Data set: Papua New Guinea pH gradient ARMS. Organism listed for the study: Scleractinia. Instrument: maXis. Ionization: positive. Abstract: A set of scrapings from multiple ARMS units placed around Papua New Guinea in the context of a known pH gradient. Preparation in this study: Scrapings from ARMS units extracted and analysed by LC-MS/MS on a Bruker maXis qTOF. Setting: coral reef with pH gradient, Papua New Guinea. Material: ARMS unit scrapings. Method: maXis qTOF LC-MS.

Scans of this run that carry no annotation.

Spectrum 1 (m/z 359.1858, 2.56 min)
peaks = [(98.0624, 12), (109.0770, 6), (112.0866, 10), (113.0716, 11), (125.0359, 9), (125.0738, 6), (130.0631, 11), (133.0746, 6), (148.0740, 8), (150.0494, 10), (150.0782, 6), (153.0676, 11), (155.0832, 15), (157.0762, 26), (158.0623, 14), (165.0617, 10), (167.0806, 26), (168.0888, 9), (184.0872, 8), (185.0726, 6), (209.1049, 10), (226.1333, 13), (227.1105, 7), (237.0997, 9), (254.1281, 15), (255.1069, 13), (272.1379, 19), (282.1231, 100), (283.1246, 24), (299.1501, 9), (300.1362, 50), (301.1392, 14), (324.1494, 15), (325.1477, 13), (341.1809, 7), (359.1845, 13)]

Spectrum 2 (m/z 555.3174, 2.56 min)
peaks = [(112.0485, 5), (116.0740, 5), (130.0864, 6), (131.0820, 37), (132.0801, 7), (157.0627, 6), (171.0910, 6), (183.1262, 5), (185.0918, 6), (185.1643, 11), (197.0629, 6), (211.1403, 6), (213.0870, 34), (213.1617, 6), (214.0915, 8), (214.1702, 6), (225.0819, 5), (228.1356, 100), (284.9957, 6), (309.1213, 5), (310.1803, 13), (311.1716, 6), (325.1894, 7), (326.1425, 6), (328.1857, 11), (343.1651, 24), (344.1634, 10), (373.0943, 7), (377.0603, 6), (392.2271, 6), (397.2328, 6), (408.2155, 7), (440.4693, 7), (441.2465, 6), (464.8946, 6), (499.9542, 8)]

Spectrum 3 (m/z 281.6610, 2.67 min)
peaks = [(110.1125, 22), (116.0676, 19), (120.0798, 42), (121.0842, 17), (129.0511, 15), (133.1045, 21), (136.0606, 21), (137.0643, 18), (138.0657, 25), (139.0496, 17), (141.0492, 19), (145.1055, 17), (148.0730, 15), (155.0836, 19), (157.1076, 17), (172.1107, 20), (184.1051, 18), (185.0924, 22), (193.0079, 15), (193.9780, 19), (198.0251, 17), (198.0672, 17), (203.1266, 26), (207.0530, 25), (215.0740, 17), (216.1406, 19), (218.0349, 21), (227.1147, 100), (228.1208, 55), (230.0656, 23), (244.1431, 66), (245.1549, 21), (254.1307, 18), (259.1443, 24), (266.1087, 19), (279.1034, 17)]

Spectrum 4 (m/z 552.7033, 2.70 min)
peaks = [(116.0725, 22), (130.0546, 11), (134.0429, 12), (136.0611, 100), (173.0955, 11), (177.0347, 13), (200.0889, 11), (200.1202, 10), (214.0974, 13), (233.0569, 10), (245.0728, 10), (262.1208, 11), (307.0709, 13), (323.0668, 18), (344.1670, 13), (351.1617, 10), (365.1302, 14), (374.0445, 11), (380.0652, 12), (403.6765, 15), (422.8683, 13), (439.9474, 11), (449.1451, 13), (454.0636, 11), (455.1796, 13), (464.2298, 11), (464.7445, 10), (466.1614, 11), (470.8221, 13), (476.7524, 16), (483.1091, 11), (485.8337, 13), (489.6575, 11), (508.0679, 12), (528.5050, 12), (535.2289, 11)]

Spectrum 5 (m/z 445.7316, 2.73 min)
peaks = [(111.0459, 11), (126.1310, 12), (129.1027, 28), (136.0613, 22), (143.1273, 10), (152.0563, 11), (153.0555, 10), (165.0584, 11), (173.0929, 10), (187.1453, 100), (199.1105, 15), (203.1124, 13), (216.0850, 11), (222.0912, 10), (229.1669, 11), (240.1355, 14), (245.1195, 12), (256.0633, 9), (258.1393, 15), (271.0793, 11), (273.1113, 11), (275.1714, 10), (281.1619, 12), (285.1335, 9), (329.0905, 11), (329.2069, 11), (342.1872, 10), (346.1043, 11), (352.1544, 12), (357.0299, 10), (384.1295, 10), (386.2081, 10), (397.0266, 10), (407.3314, 9), (421.3718, 10), (444.1358, 12)]

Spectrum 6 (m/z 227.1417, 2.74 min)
peaks = [(96.0822, 5), (98.0448, 4), (101.9482, 7), (102.9508, 4), (114.0546, 52), (114.1263, 4), (115.0559, 4), (123.0345, 4), (123.0808, 4), (124.1119, 4), (125.0703, 5), (126.0429, 15), (128.1062, 7), (132.9277, 4), (136.1106, 33), (137.1156, 6), (143.0844, 9), (144.0836, 4), (148.1127, 4), (151.0506, 11), (153.0675, 7), (153.1393, 16), (154.1236, 16), (166.1186, 4), (169.0612, 11), (170.0688, 100), (171.0744, 10), (171.1510, 4), (172.9672, 4), (173.9527, 4), (180.9512, 5), (181.0825, 5), (192.1049, 4), (199.1424, 15), (210.1121, 6), (227.1383, 5)]

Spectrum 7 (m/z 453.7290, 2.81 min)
peaks = [(101.0706, 5), (103.0842, 4), (129.1034, 11), (142.1235, 7), (154.0594, 4), (161.9311, 4), (180.1091, 4), (187.1445, 100), (188.1474, 18), (215.1392, 17), (224.0532, 4), (232.0866, 4), (233.1003, 5), (240.1319, 20), (241.1322, 5), (257.0882, 4), (258.1435, 12), (259.0938, 15), (287.1772, 6), (305.1803, 10), (330.1678, 6), (331.1616, 4), (340.1106, 4), (342.1264, 6), (349.0431, 5), (382.6616, 4), (383.1834, 4), (388.1322, 5), (391.1600, 4), (403.1989, 8), (415.1125, 4), (416.2086, 7), (434.2228, 4), (446.6826, 5), (452.2041, 4), (453.7285, 5)]

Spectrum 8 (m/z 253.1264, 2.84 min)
peaks = [(101.1069, 12), (104.1063, 12), (110.0676, 19), (115.0622, 11), (116.0710, 34), (117.0746, 11), (120.0810, 17), (128.0629, 12), (129.1022, 15), (136.0906, 15), (141.0068, 13), (147.1078, 17), (148.9740, 12), (161.0687, 10), (162.0679, 12), (164.0828, 23), (165.0654, 19), (168.0765, 11), (174.0716, 11), (176.0762, 10), (180.9354, 10), (183.1479, 12), (186.0601, 11), (191.0783, 12), (192.0781, 100), (193.0854, 17), (195.9110, 13), (198.0533, 12), (203.0332, 11), (206.9825, 10), (209.1248, 10), (216.0816, 10), (227.1050, 13), (234.0897, 46), (238.0805, 23), (244.0725, 35)]

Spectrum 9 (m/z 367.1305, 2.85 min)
peaks = [(100.0178, 17), (110.0734, 15), (136.0760, 18), (140.0711, 17), (142.0841, 18), (145.0165, 26), (146.9671, 16), (155.0887, 20), (158.0971, 17), (161.0165, 18), (163.1236, 16), (175.0887, 16), (176.0776, 18), (181.0505, 17), (185.0327, 17), (189.0453, 60), (191.0500, 18), (206.7621, 17), (206.9196, 15), (207.0551, 48), (219.1178, 16), (225.0642, 19), (231.0569, 25), (233.0692, 42), (251.0840, 55), (252.0848, 17), (259.0882, 16), (277.0970, 100), (280.1019, 18), (295.1112, 16), (295.6773, 16), (304.1660, 17), (311.1544, 17), (321.1201, 48), (347.1657, 35), (358.2346, 16)]

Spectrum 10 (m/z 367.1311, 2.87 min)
peaks = [(116.0698, 20), (130.0365, 20), (130.1023, 20), (144.0836, 21), (152.0527, 18), (163.0854, 20), (171.0332, 22), (180.0663, 18), (181.0408, 34), (185.9677, 18), (187.0467, 18), (189.0453, 34), (205.0428, 23), (205.0892, 20), (207.0544, 18), (210.0458, 18), (216.0587, 19), (222.0260, 23), (222.1269, 21), (225.0693, 29), (229.0467, 18), (231.0658, 21), (233.0699, 94), (251.0799, 49), (254.0768, 19), (255.0040, 18), (255.0739, 21), (277.0956, 41), (278.0994, 61), (295.1136, 38), (300.0943, 22), (302.0428, 19), (321.1234, 100), (337.1879, 18), (347.1657, 31), (348.1623, 21)]

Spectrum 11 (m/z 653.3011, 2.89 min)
peaks = [(98.0846, 7), (126.0545, 12), (181.0968, 6), (195.1066, 7), (199.0992, 7), (203.1124, 8), (229.1004, 9), (230.1169, 6), (231.0982, 13), (275.1741, 6), (282.1693, 6), (289.0891, 8), (292.1595, 8), (311.1612, 7), (326.1528, 19), (328.1486, 39), (329.1523, 10), (344.1596, 7), (362.8634, 8), (395.2224, 6), (415.2217, 8), (423.2106, 18), (425.2022, 100), (426.2071, 21), (427.2065, 6), (450.2255, 6), (481.0554, 8), (505.4963, 7), (509.3966, 9), (510.1695, 7), (516.1112, 6), (522.2510, 19), (523.2617, 10), (584.6163, 6), (621.0493, 6), (653.2968, 11)]

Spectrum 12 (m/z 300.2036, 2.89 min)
peaks = [(96.0805, 21), (105.0697, 25), (120.0790, 26), (121.1018, 23), (127.0311, 27), (129.1017, 100), (131.0643, 24), (133.0852, 60), (136.0606, 74), (137.0644, 21), (154.0494, 21), (156.0617, 24), (159.0619, 21), (160.0322, 26), (161.0585, 27), (165.0252, 21), (168.0609, 22), (168.0790, 23), (171.1165, 22), (183.1474, 44), (185.1057, 22), (186.1195, 41), (187.1284, 21), (191.1655, 35), (197.1049, 21), (197.1651, 21), (201.1206, 20), (205.0001, 21), (212.0581, 28), (220.0673, 21), (224.1126, 26), (235.0122, 20), (242.0043, 28), (242.1343, 20), (262.0725, 26), (284.1867, 22)]

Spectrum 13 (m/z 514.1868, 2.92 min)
peaks = [(127.0581, 56), (187.1094, 57), (202.0616, 48), (211.0277, 60), (222.1388, 56), (253.1210, 100), (254.1245, 55), (255.1375, 61), (259.0241, 74), (268.1156, 60), (271.1220, 71), (297.1471, 57), (302.1250, 51), (336.8921, 52), (339.3072, 73), (342.1432, 73), (344.1819, 47), (374.1601, 52), (380.0343, 53), (393.1857, 49), (402.9373, 51), (407.7333, 64), (411.1562, 76), (418.0613, 70), (419.1407, 55), (435.4343, 57), (439.7556, 66), (441.2175, 65), (447.6576, 63), (451.1847, 48), (452.0686, 54), (454.1232, 59), (468.1703, 51), (480.2527, 63), (495.2097, 51), (511.7396, 56)]

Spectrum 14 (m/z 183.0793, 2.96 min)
peaks = [(88.9494, 20), (97.9680, 17), (98.9643, 18), (99.9700, 17), (100.9894, 17), (101.9485, 100), (109.0605, 22), (113.0375, 28), (116.9699, 19), (117.0388, 17), (118.9455, 17), (119.0041, 16), (119.9613, 14), (124.0721, 17), (126.0420, 18), (127.1613, 15), (130.9550, 14), (133.0288, 15), (134.0983, 20), (135.0402, 22), (136.9386, 12), (139.0520, 45), (139.9876, 16), (140.0606, 24), (141.0185, 24), (143.0464, 12), (143.9977, 16), (145.0173, 24), (146.0155, 13), (161.0712, 15), (163.0295, 55), (167.0228, 13), (168.0919, 16), (170.0664, 18), (177.0401, 15), (178.9997, 12)]

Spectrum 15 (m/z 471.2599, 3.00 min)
peaks = [(110.0624, 23), (116.0695, 100), (129.1019, 19), (136.0625, 21), (142.0815, 20), (143.1129, 19), (145.0455, 19), (149.0467, 20), (185.1706, 23), (188.1124, 22), (199.1072, 22), (217.1145, 31), (219.0675, 22), (241.1263, 30), (258.1495, 21), (262.1433, 20), (283.1809, 19), (284.1396, 25), (324.6799, 26), (340.6941, 20), (355.2121, 21), (355.6548, 22), (362.1698, 21), (379.0337, 21), (382.8364, 23), (383.2259, 20), (385.2544, 24), (390.7137, 20), (391.2147, 22), (396.6815, 19), (401.8751, 19), (413.7264, 36), (438.2249, 19), (442.1708, 23), (447.7541, 21), (464.2596, 25)]

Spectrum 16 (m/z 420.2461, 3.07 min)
peaks = [(98.0599, 35), (120.0810, 20), (126.0539, 34), (161.0886, 20), (167.1126, 22), (168.1201, 28), (169.0891, 18), (183.1482, 59), (184.0732, 20), (203.1049, 18), (211.1443, 58), (216.0673, 19), (243.1105, 21), (261.9659, 18), (262.9299, 22), (280.1880, 21), (283.0803, 18), (284.0823, 25), (302.1453, 20), (302.9553, 23), (307.1682, 20), (312.1129, 19), (312.9819, 30), (315.1718, 50), (315.6683, 35), (316.1751, 25), (341.7894, 20), (342.2163, 19), (355.6921, 19), (360.9662, 19), (363.6995, 100), (364.1972, 71), (364.7090, 39), (372.0031, 20), (375.1996, 21), (418.2099, 28)]

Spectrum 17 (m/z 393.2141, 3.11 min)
peaks = [(115.0855, 17), (127.0894, 17), (139.0777, 15), (143.0415, 14), (149.0199, 13), (156.0790, 15), (168.0749, 19), (172.0862, 14), (183.0940, 16), (196.0779, 14), (197.1274, 15), (198.1231, 17), (220.0878, 14), (221.0602, 14), (233.0685, 16), (235.1145, 14), (237.0698, 16), (237.0974, 20), (249.1175, 16), (254.1496, 19), (257.0386, 16), (262.1013, 13), (263.8958, 20), (265.8359, 13), (267.0963, 17), (277.1013, 14), (285.1031, 13), (288.0408, 13), (294.7537, 18), (302.1662, 17), (321.2000, 14), (322.0959, 13), (328.0739, 14), (332.0728, 16), (335.1078, 20), (393.2107, 100)]

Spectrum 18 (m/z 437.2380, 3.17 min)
peaks = [(110.0748, 18), (115.0897, 14), (120.0817, 26), (122.0958, 14), (129.1015, 17), (132.0708, 15), (132.1029, 16), (137.0666, 13), (144.0677, 18), (146.9813, 16), (167.0458, 13), (167.0792, 14), (183.0614, 18), (189.0880, 14), (195.1092, 14), (213.0792, 15), (217.0719, 14), (219.1351, 16), (221.1667, 16), (225.1683, 18), (240.9310, 14), (241.0700, 18), (255.1308, 14), (256.1268, 14), (274.0657, 17), (276.9329, 14), (302.1142, 18), (326.0079, 18), (327.1300, 15), (335.1806, 14), (351.1725, 15), (386.1923, 15), (393.2246, 17), (401.7113, 17), (422.1684, 18), (437.2333, 100)]

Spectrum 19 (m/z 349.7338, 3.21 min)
peaks = [(97.0781, 27), (98.0945, 27), (99.1003, 32), (104.1051, 27), (112.0886, 51), (128.0357, 28), (140.0277, 29), (168.0791, 30), (175.1137, 40), (183.1518, 100), (184.1518, 86), (190.1543, 25), (203.1047, 26), (207.1314, 36), (211.1432, 42), (212.0988, 34), (215.0742, 26), (220.1353, 33), (227.1710, 24), (229.1552, 40), (237.9934, 40), (249.1241, 30), (253.1700, 46), (260.2010, 26), (288.2014, 56), (293.0959, 26), (293.1885, 100), (293.6874, 58), (301.0295, 25), (329.1385, 24), (340.2171, 28)]

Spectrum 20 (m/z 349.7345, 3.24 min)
peaks = [(107.0477, 64), (120.0813, 68), (131.0052, 62), (139.0333, 93), (152.0528, 66), (155.0664, 77), (162.0527, 72), (170.0587, 69), (183.1463, 82), (185.0896, 86), (196.0531, 86), (201.0389, 59), (211.1509, 68), (212.1510, 57), (214.9196, 100), (215.0626, 69), (215.9185, 64), (220.0261, 65), (220.0704, 74), (221.1138, 78), (225.1658, 92), (242.1160, 65), (242.9838, 96), (248.9232, 66), (253.1136, 89), (261.1232, 70), (262.1501, 72), (270.0484, 62), (271.0042, 70), (278.1502, 80), (293.1913, 99), (299.1128, 99), (307.9750, 76), (309.1916, 82), (313.0354, 95), (316.1770, 62)]

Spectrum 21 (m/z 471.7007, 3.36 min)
peaks = [(116.0695, 13), (132.0984, 11), (157.1275, 12), (183.1316, 11), (186.0789, 12), (213.1230, 11), (226.0742, 11), (240.1255, 14), (264.1417, 13), (284.9890, 12), (301.1535, 13), (303.1011, 11), (320.1382, 15), (329.1346, 13), (345.1386, 11), (350.1479, 12), (365.3963, 13), (384.2668, 11), (396.8481, 11), (399.1645, 13), (399.4173, 14), (400.1652, 33), (400.6735, 11), (401.1573, 17), (402.7094, 16), (405.1558, 12), (405.1790, 14), (407.2350, 13), (414.1729, 11), (414.6540, 11), (423.1671, 24), (423.6760, 20), (450.1831, 11), (457.8499, 15), (462.7044, 11), (471.6982, 100)]

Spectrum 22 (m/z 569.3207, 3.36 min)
peaks = [(102.0581, 31), (120.0811, 44), (135.0078, 41), (156.0542, 32), (158.9639, 34), (187.1038, 39), (189.0826, 32), (204.0665, 38), (244.0830, 36), (250.0671, 52), (252.1011, 32), (255.1154, 46), (255.1501, 31), (263.0980, 33), (270.1233, 32), (272.1166, 37), (312.1518, 36), (314.1451, 34), (314.1698, 51), (319.9246, 32), (332.1817, 32), (340.0956, 34), (385.2103, 43), (399.0793, 36), (404.0884, 32), (413.7670, 38), (420.8286, 42), (428.2216, 38), (437.1966, 32), (463.7196, 46), (512.6897, 40), (518.7322, 36), (527.2109, 40), (566.2499, 100), (567.2420, 71), (567.2817, 45)]

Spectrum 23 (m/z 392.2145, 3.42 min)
peaks = [(117.9965, 22), (130.0499, 21), (130.0652, 20), (146.0621, 25), (159.0931, 73), (162.1143, 42), (167.1228, 20), (184.0673, 20), (185.1053, 23), (188.0701, 100), (189.0676, 32), (201.0553, 21), (205.0961, 100), (228.9286, 20), (237.1329, 39), (243.0812, 24), (254.1641, 21), (257.0670, 20), (260.1147, 23), (274.1229, 32), (275.1208, 23), (278.1130, 26), (282.1166, 29), (286.1522, 21), (293.9066, 27), (308.1873, 25), (319.1414, 24), (319.2126, 21), (320.1233, 21), (322.1706, 26), (333.9864, 24), (337.8564, 21), (341.1162, 26), (355.6619, 20), (364.1035, 21), (388.1225, 24)]

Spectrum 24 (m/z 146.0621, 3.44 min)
peaks = [(89.0413, 8), (91.0540, 49), (92.0591, 11), (106.0029, 11), (107.1196, 5), (116.0525, 14), (117.0570, 100), (117.8864, 3), (118.0638, 37), (119.0697, 17), (120.9419, 10), (124.0111, 9), (132.9322, 10), (144.0525, 10)]

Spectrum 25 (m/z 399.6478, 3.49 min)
peaks = [(95.0843, 20), (120.0812, 21), (130.0519, 25), (157.0677, 21), (158.0476, 29), (160.0825, 19), (202.0681, 19), (215.1061, 52), (251.7790, 19), (255.0987, 20), (264.1158, 19), (291.3538, 26), (297.1230, 20), (298.1104, 32), (298.7271, 24), (308.0830, 22), (314.1170, 20), (316.1201, 18), (321.1249, 20), (334.0924, 22), (343.1026, 100), (355.2272, 19), (370.2092, 23), (379.9216, 20), (380.1583, 20), (391.1489, 21), (396.1029, 44)]

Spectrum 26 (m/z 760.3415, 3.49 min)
peaks = [(107.9906, 10), (171.1104, 9), (203.0627, 13), (203.1424, 9), (233.1245, 10), (243.1480, 10), (272.1255, 9), (273.0749, 13), (274.0814, 10), (274.1714, 14), (320.9898, 12), (360.1051, 21), (367.8847, 9), (370.0884, 27), (388.0994, 100), (389.1031, 13), (417.1339, 9), (434.1477, 9), (459.1684, 38), (460.1748, 15), (461.1814, 9), (470.1617, 11), (487.1649, 51), (488.1737, 32), (489.1791, 9), (525.2889, 9), (540.1968, 16), (544.0868, 9), (558.2074, 62), (559.2045, 16), (564.8646, 9), (629.2420, 16), (629.2921, 10), (653.8524, 11), (741.2242, 10), (742.8777, 9)]

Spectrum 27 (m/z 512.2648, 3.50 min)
peaks = [(102.0562, 9), (104.1070, 9), (124.0831, 9), (130.0592, 16), (157.0253, 9), (159.0920, 10), (185.0596, 11), (192.0663, 10), (195.0760, 13), (203.1408, 11), (234.1740, 12), (254.1656, 9), (259.0944, 10), (261.1381, 20), (278.1530, 11), (287.1332, 11), (294.1938, 9), (302.3047, 14), (314.9040, 10), (316.1095, 9), (318.9432, 11), (321.1218, 9), (322.6643, 11), (334.2234, 12), (343.1648, 9), (369.2037, 100), (370.2021, 30), (371.2130, 9), (375.0667, 13), (384.1031, 11), (390.9433, 9), (394.7814, 10), (415.2040, 9), (440.0810, 10), (459.2051, 11), (477.2914, 9)]

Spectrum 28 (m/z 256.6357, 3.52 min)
peaks = [(95.0262, 38), (104.1091, 45), (107.0826, 44), (109.0992, 36), (110.0689, 53), (116.0728, 88), (118.0659, 48), (119.0867, 49), (121.9883, 38), (131.0894, 37), (138.0682, 50), (155.0701, 57), (156.0593, 39), (164.0827, 57), (165.0611, 55), (176.0784, 100), (179.1027, 35), (180.0450, 53), (180.1412, 43), (182.9729, 58), (183.0213, 38), (185.1274, 41), (186.9243, 36), (191.0665, 35), (193.1187, 53), (194.9360, 36), (198.1317, 41), (214.9166, 39), (219.1885, 45), (228.0928, 44), (231.0871, 54), (232.1411, 45), (235.1178, 48), (237.1038, 44), (242.1221, 39), (250.9367, 41)]

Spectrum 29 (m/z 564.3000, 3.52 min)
peaks = [(171.1088, 7), (173.0904, 7), (197.0798, 7), (206.0959, 7), (241.1275, 10), (258.1613, 8), (302.1493, 100), (303.1543, 36), (304.1532, 8), (329.1385, 6), (355.7303, 7), (363.2011, 6), (363.7021, 6), (394.2085, 6), (395.1851, 7), (395.7194, 7), (396.7173, 7), (403.2016, 12), (404.7326, 11), (405.7186, 8), (413.7226, 13), (414.2315, 10), (417.7276, 7), (440.0897, 7), (440.2400, 10), (442.0039, 7), (451.4850, 8), (453.2396, 10), (453.7374, 10), (462.7580, 7), (463.7671, 6), (498.2729, 7), (555.2964, 12), (555.8021, 13), (556.2686, 6), (556.8010, 7)]

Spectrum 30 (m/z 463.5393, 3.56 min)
peaks = [(72.0435, 23), (114.0541, 38), (115.0569, 22), (120.0803, 100), (156.0939, 25), (166.0839, 42), (167.0884, 23), (184.1024, 24), (199.0525, 23), (208.1463, 22), (209.0915, 36), (219.1028, 24), (226.1124, 37), (244.1342, 37), (266.7810, 31), (314.1344, 24), (337.1389, 29), (359.2178, 23), (360.6602, 24), (362.1508, 23), (381.8362, 35), (391.1753, 25), (397.0502, 24), (397.2445, 26), (402.6733, 25), (405.1491, 25), (407.4477, 24), (410.6704, 24), (414.4999, 26), (415.6798, 24), (425.8568, 29), (439.6788, 24), (443.1813, 26), (449.5267, 25), (452.2061, 23), (461.6729, 47)]
